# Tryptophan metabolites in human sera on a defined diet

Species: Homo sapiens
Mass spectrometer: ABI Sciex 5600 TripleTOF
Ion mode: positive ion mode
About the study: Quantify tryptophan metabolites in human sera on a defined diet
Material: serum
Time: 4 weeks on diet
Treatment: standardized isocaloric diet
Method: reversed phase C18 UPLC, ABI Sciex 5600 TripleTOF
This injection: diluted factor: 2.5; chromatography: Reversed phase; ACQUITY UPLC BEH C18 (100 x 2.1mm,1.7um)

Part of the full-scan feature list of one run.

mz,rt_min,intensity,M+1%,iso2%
136.125,17.67,2.4e2,-,-
352.835,17.67,2.4e2,-,-
350.333,17.67,2.4e2,-,-
350.300,17.67,2.1e2,-,-
185.173,17.67,2.1e2,-,-
371.147,17.67,2.1e2,-,-
221.142,17.67,2.0e2,-,-
492.437,17.67,1.9e2,-,-
341.348,17.67,1.8e2,-,-
229.168,17.67,1.7e2,-,-
185.135,17.67,1.6e2,-,-
347.335,17.67,1.6e2,-,-
279.127,17.67,1.4e2,-,-
155.123,17.67,1.4e2,-,-
257.274,17.67,1.4e2,-,-
351.224,17.67,1.3e2,-,-
167.160,17.67,1.2e2,-,-
383.375,17.67,1.2e2,-,-
157.138,17.67,1.1e2,-,-
268.137,17.67,1.1e2,-,-
327.115,17.67,1.0e2,-,-
68.016,17.71,1.1e3,-,-
67.033,17.71,8.9e2,-,-
52.021,17.71,5.0e2,-,-
53.016,17.71,4.9e2,-,-
55.045,17.71,4.2e2,-,-
399.313,17.71,2.2e2,-,-
100.965,17.71,1.3e2,-,-
215.149,17.71,1.2e2,-,-
367.342,17.71,1.2e2,-,-
429.373,17.75,6.0e2,-,-
461.384,17.75,2.6e2,-,-
337.204,17.75,1.3e2,-,-
258.127,17.75,9.2e1,-,-
366.276,17.79,4.0e2,-,-
379.364,17.79,2.0e2,-,-
382.302,17.79,1.6e2,-,-
463.395,17.79,1.2e2,-,-
212.225,17.83,7.1e2,-,-
226.241,17.83,3.8e2,-,-
198.206,17.83,3.3e2,-,-
365.345,17.83,3.1e2,-,-
135.129,17.83,2.7e2,-,-
280.270,17.83,2.7e2,-,-
295.185,17.83,2.5e2,-,-
229.239,17.83,2.5e2,-,-
170.170,17.83,2.2e2,-,-
184.189,17.83,2.1e2,-,-
420.372,17.83,2.0e2,-,-
171.118,17.83,1.9e2,-,-
280.196,17.83,1.6e2,-,-
355.831,17.83,1.5e2,-,-
285.164,17.86,1.3e2,-,-
407.364,17.86,1.0e2,-,-
465.411,17.90,3.2e2,-,-
372.818,17.90,2.8e2,-,-
142.135,17.90,2.7e2,-,-
156.154,17.90,2.2e2,-,-
305.172,17.90,1.4e2,-,-
165.180,17.90,1.0e2,-,-
160.633,17.94,9.1e2,-,-
55.044,17.94,4.1e2,-,-
431.406,17.98,4.5e2,-,-
491.437,17.98,3.6e2,-,-
361.213,17.98,3.2e2,-,-
151.162,17.98,2.0e2,-,-
205.216,17.98,1.8e2,-,-
429.302,17.98,1.7e2,-,-
254.242,17.98,1.6e2,-,-
280.293,17.98,1.1e2,-,-
349.254,18.02,6.3e2,-,-
221.178,18.02,4.8e2,-,-
53.016,18.02,4.2e2,-,-
235.195,18.02,3.7e2,-,-
351.327,18.02,1.3e2,-,-
371.214,18.06,4.4e2,-,-
354.379,18.06,3.5e2,-,-
413.374,18.06,3.4e2,-,-
257.201,18.06,1.6e2,-,-
403.366,18.09,1.8e2,-,-
469.446,18.09,1.3e2,-,-
364.324,18.09,1.1e2,-,-
99.978,18.09,8.7e1,-,-
354.850,18.09,8.1e1,-,-
53.847,18.09,7.9e1,-,-
227.225,18.09,7.4e1,-,-
365.846,18.09,7.1e1,-,-
103.963,18.09,6.4e1,-,-
381.298,18.13,7.1e2,43,-
380.800,18.13,5.8e2,-,-
491.431,18.13,5.3e2,-,-
465.405,18.13,4.5e2,43,-
482.098,18.13,4.1e2,-,-
445.387,18.13,4.0e2,-,-
475.439,18.13,3.2e2,-,-
489.423,18.13,2.6e2,-,-
443.390,18.13,2.3e2,-,-
482.767,18.13,2.1e2,-,-
479.455,18.13,2.0e2,-,-
468.426,18.13,1.6e2,-,-
327.241,18.13,1.5e2,-,-
331.250,18.13,1.5e2,-,-
407.442,18.13,1.3e2,-,-
255.258,18.13,1.2e2,-,-
377.347,18.13,1.2e2,-,-
483.436,18.13,1.1e2,-,-
375.372,18.13,9.8e1,-,-
267.298,18.13,8.7e1,-,-
342.244,18.17,9.8e2,42,-
372.316,18.17,6.4e2,-,-
378.797,18.17,3.3e2,33,-
379.299,18.17,3.0e2,36,-
496.484,18.17,2.3e2,-,-
373.309,18.17,2.2e2,-,-
429.313,18.17,2.0e2,-,-
402.815,18.17,1.9e2,43,-
371.360,18.17,1.8e2,-,-
377.302,18.17,1.0e2,-,-
61.011,18.17,7.7e1,-,-
400.815,18.21,7.8e2,52,-
457.408,18.21,5.6e2,-,-
401.815,18.21,3.9e2,53,-
291.302,18.21,2.5e2,-,-
301.276,18.21,2.1e2,-,-
397.432,18.21,1.7e2,-,-
477.415,18.21,1.5e2,-,-
391.397,18.21,1.5e2,-,-
283.208,18.21,1.2e2,-,-
399.357,18.21,1.1e2,-,-
477.103,18.21,8.7e1,-,-
431.362,18.21,7.9e1,-,-
325.310,18.21,7.4e1,-,-
482.433,18.25,3.6e2,-,-
399.811,18.25,2.0e2,-,-
339.386,18.25,1.6e2,-,-
483.104,18.25,8.3e1,-,-
383.838,18.29,3.8e2,72,-
308.284,18.29,2.5e2,-,-
299.295,18.29,2.3e2,-,-
365.349,18.29,2.0e2,-,-
267.151,18.29,1.6e2,-,-
224.197,18.29,1.1e2,-,-
143.973,18.29,8.6e1,-,-
277.214,18.29,8.3e1,-,-
315.293,18.32,5.2e2,-,-
345.335,18.32,3.2e2,-,-
447.393,18.36,7.6e2,-,-
108.090,18.36,6.2e2,-,-
363.322,18.36,6.1e2,41,-
256.293,18.36,5.6e2,-,-
448.396,18.36,5.1e2,-,-
195.122,18.36,5.0e2,-,-
315.794,18.36,4.3e2,-,-
136.075,18.36,3.0e2,-,-
249.211,18.36,2.5e2,-,-
136.125,18.36,2.5e2,-,-
395.379,18.36,2.4e2,-,-
309.318,18.36,2.3e2,-,-
357.190,18.36,2.2e2,-,-
257.295,18.36,2.1e2,-,-
277.246,18.36,2.0e2,-,-
164.161,18.36,1.9e2,-,-
236.264,18.36,1.8e2,-,-
280.195,18.36,1.8e2,-,-
187.079,18.36,1.6e2,-,-
266.285,18.40,2.3e2,-,-
251.229,18.40,1.1e2,-,-
306.195,18.40,8.3e1,-,-
158.170,18.40,7.0e1,-,-
360.346,18.40,5.9e1,-,-
417.424,18.44,1.1e3,-,-
325.251,18.44,1.0e3,-,-
207.197,18.44,1.0e3,-,-
125.144,18.44,9.7e2,-,-
139.162,18.44,9.2e2,-,-
379.327,18.44,8.8e2,-,-
111.126,18.44,8.7e2,-,-
199.191,18.44,8.2e2,-,-
319.233,18.44,6.9e2,-,-
441.353,18.44,6.7e2,39,-
338.382,18.44,6.6e2,-,-
153.179,18.44,6.5e2,-,-
221.251,18.44,6.0e2,-,-
169.140,18.44,5.7e2,-,-
157.138,18.44,5.4e2,-,-
489.421,18.44,4.9e2,42,-
153.142,18.44,4.2e2,-,-
393.249,18.44,3.6e2,-,-
487.412,18.44,3.5e2,-,-
143.120,18.44,3.4e2,-,-
239.228,18.44,3.4e2,-,-
83.092,18.44,3.2e2,-,-
165.181,18.44,3.2e2,-,-
247.265,18.44,3.2e2,-,-
495.468,18.44,2.7e2,-,-
334.202,18.44,2.7e2,-,-
341.204,18.44,2.5e2,-,-
461.383,18.44,2.5e2,-,-
129.103,18.44,2.4e2,-,-
197.211,18.44,2.3e2,-,-
123.128,18.44,2.2e2,-,-
471.399,18.44,2.1e2,-,-
203.201,18.44,1.9e2,-,-
463.397,18.44,1.7e2,-,-
429.351,18.44,1.7e2,-,-
387.230,18.44,1.6e2,-,-
151.162,18.44,1.5e2,-,-
407.366,18.44,1.5e2,-,-
450.419,18.44,1.4e2,-,-
341.345,18.44,1.3e2,-,-
137.108,18.44,1.3e2,-,-
351.295,18.44,1.1e2,-,-
367.420,18.44,8.7e1,-,-
460.506,18.44,7.7e1,-,-
183.158,18.48,1.0e3,-,-
171.156,18.48,9.0e2,-,-
97.109,18.48,7.9e2,-,-
165.144,18.48,7.8e2,-,-
181.177,18.48,7.1e2,-,-
167.160,18.48,6.2e2,-,-
175.167,18.48,5.7e2,-,-
161.149,18.48,5.6e2,-,-
189.184,18.48,5.6e2,-,-
163.165,18.48,4.7e2,-,-
151.126,18.48,4.5e2,-,-
147.131,18.48,4.2e2,-,-
179.197,18.48,4.1e2,-,-
221.215,18.48,4.1e2,-,-
149.147,18.48,3.7e2,-,-
95.093,18.48,3.4e2,-,-
135.130,18.48,3.2e2,-,-
109.110,18.48,3.1e2,-,-
139.125,18.48,3.0e2,-,-
91.061,18.48,2.8e2,-,-
155.122,18.48,2.7e2,-,-
133.114,18.48,2.7e2,-,-
125.106,18.48,2.3e2,-,-
121.112,18.48,2.0e2,-,-
81.075,18.48,1.9e2,-,-
366.418,18.48,1.8e2,-,-
119.096,18.48,1.8e2,-,-
251.154,18.48,1.2e2,-,-
350.293,18.48,1.2e2,-,-
358.194,18.48,8.4e1,-,-
335.260,18.48,7.9e1,-,-
393.344,18.52,5.0e2,28,-
384.375,18.52,2.0e2,-,-
401.352,18.52,1.5e2,-,-
284.325,18.52,9.3e1,-,-
418.428,18.55,2.6e2,-,-
343.239,18.55,1.6e2,-,-
255.226,18.55,1.4e2,-,-
213.133,18.55,1.1e2,-,-
433.383,18.55,9.9e1,-,-
151.090,18.55,9.0e1,-,-
84.051,18.55,7.6e1,-,-
477.453,18.59,2.9e2,-,-
496.472,18.59,1.6e2,-,-
269.279,18.59,7.2e1,-,-
403.370,18.63,2.0e2,-,-
373.320,18.63,1.5e2,-,-
316.218,18.63,1.5e2,-,-
280.296,18.63,1.2e2,-,-
349.329,18.63,1.1e2,-,-
255.261,18.63,8.5e1,-,-
74.065,18.63,7.7e1,-,-
138.990,18.63,6.9e1,-,-
467.429,18.67,3.1e2,-,-
421.383,18.67,2.6e2,-,-
475.437,18.67,2.1e2,-,-
420.368,18.67,2.1e2,-,-
473.412,18.67,2.0e2,-,-
291.303,18.67,1.9e2,-,-
341.313,18.67,1.7e2,-,-
396.440,18.67,1.7e2,-,-
273.199,18.67,1.3e2,-,-
262.181,18.67,1.3e2,-,-
405.420,18.67,1.3e2,-,-
297.278,18.67,1.1e2,-,-
377.346,18.67,1.1e2,-,-
402.394,18.67,1.1e2,-,-
227.226,18.67,9.3e1,-,-
336.823,18.67,9.2e1,-,-
416.329,18.67,8.6e1,-,-
314.184,18.67,8.1e1,-,-
325.203,18.67,6.7e1,-,-
367.381,18.71,9.1e2,25,-
489.417,18.71,3.4e2,-,-
436.398,18.71,2.8e2,-,-
451.433,18.71,2.4e2,-,-
433.423,18.71,2.3e2,-,-
401.391,18.71,2.0e2,-,-
429.377,18.71,1.9e2,-,-
377.425,18.71,1.8e2,-,-
330.316,18.71,1.3e2,-,-
357.848,18.71,1.1e2,-,-
185.134,18.71,1.0e2,-,-
92.044,18.71,8.3e1,-,-
331.250,18.71,7.0e1,-,-
251.228,18.78,2.5e2,-,-
383.342,18.78,2.4e2,-,-
431.405,18.78,2.2e2,-,-
450.423,18.78,1.7e2,-,-
403.405,18.78,1.7e2,-,-
301.178,18.78,1.6e2,-,-
171.117,18.78,1.5e2,-,-
427.299,18.78,1.3e2,-,-
366.186,18.78,1.1e2,-,-
295.186,18.78,1.1e2,-,-
293.244,18.78,1.0e2,-,-
444.392,18.78,9.3e1,-,-
476.440,18.78,8.1e1,-,-
350.299,18.78,7.8e1,-,-
123.093,18.78,6.8e1,-,-
309.167,18.78,6.2e1,-,-
350.337,18.82,1.1e3,44,-
395.436,18.82,6.1e2,-,-
305.193,18.82,4.0e2,-,-
349.227,18.82,3.0e2,-,-
471.403,18.82,2.4e2,-,-
336.321,18.82,2.1e2,-,-
300.180,18.82,1.8e2,-,-
429.295,18.82,1.8e2,-,-
315.212,18.82,1.7e2,-,-
355.154,18.82,1.6e2,-,-
457.419,18.82,1.5e2,-,-
275.195,18.82,1.4e2,-,-
242.311,18.82,1.4e2,-,-
408.799,18.82,1.2e2,-,-
215.150,18.82,9.5e1,-,-
240.223,18.82,9.3e1,-,-
169.140,18.82,9.1e1,-,-
226.978,18.82,6.1e1,-,-
328.361,18.86,2.0e2,-,-
435.437,18.86,1.7e2,-,-
487.423,18.86,1.5e2,-,-
319.231,18.86,1.5e2,-,-
277.247,18.86,1.4e2,-,-
311.331,18.86,1.3e2,-,-
307.300,18.86,1.1e2,-,-
234.119,18.86,1.1e2,-,-
318.268,18.86,1.0e2,-,-
188.073,18.86,1.0e2,-,-
171.097,18.86,9.7e1,-,-
451.359,18.86,9.1e1,-,-
103.964,18.86,8.0e1,-,-
109.092,18.86,6.7e1,-,-
443.389,18.90,2.9e2,-,-
371.405,18.90,2.2e2,-,-
391.404,18.90,1.6e2,-,-
256.258,18.90,1.0e2,-,-
367.346,18.94,2.4e2,-,-
261.161,18.94,2.2e2,-,-
297.314,18.94,2.0e2,-,-
405.327,18.94,1.2e2,-,-
386.360,18.94,1.1e2,-,-
387.305,18.94,8.6e1,-,-
285.314,18.94,8.0e1,-,-
423.398,18.94,7.7e1,-,-
323.186,18.94,7.1e1,-,-
355.113,18.98,1.1e2,-,-
115.103,18.98,1.1e2,-,-
341.739,19.01,2.1e2,-,-
410.815,19.01,2.0e2,84,-
220.204,19.01,1.6e2,-,-
373.312,19.01,1.5e2,-,-
316.255,19.01,1.5e2,-,-
223.191,19.01,1.3e2,-,-
381.327,19.01,1.0e2,-,-
358.180,19.01,9.9e1,-,-
488.424,19.01,8.5e1,-,-
355.263,19.01,7.1e1,-,-
51.013,19.01,7.0e1,-,-
279.300,19.01,6.2e1,-,-
437.410,19.05,2.2e2,-,-
313.311,19.05,1.5e2,-,-
349.332,19.05,1.5e2,-,-
445.422,19.05,1.1e2,-,-
317.145,19.05,9.2e1,-,-
296.330,19.09,1.0e3,25,-
380.292,19.09,9.0e2,41,-
221.200,19.09,7.4e2,-,-
208.193,19.09,6.7e2,-,-
191.163,19.09,6.4e2,-,-
244.219,19.09,6.3e2,21,-
173.150,19.09,6.2e2,-,-
211.193,19.09,6.0e2,-,-
266.204,19.09,6.0e2,24,-
362.347,19.09,6.0e2,-,-
377.789,19.09,5.0e2,61,-
299.330,19.09,4.6e2,23,-
406.344,19.09,4.6e2,-,-
398.813,19.09,4.5e2,64,-
363.318,19.09,4.4e2,40,-
193.179,19.09,4.3e2,-,-
480.755,19.09,4.2e2,78,-
198.207,19.09,4.1e2,-,-
308.332,19.09,4.0e2,-,-
368.360,19.09,3.3e2,-,-
445.377,19.09,3.0e2,-,-
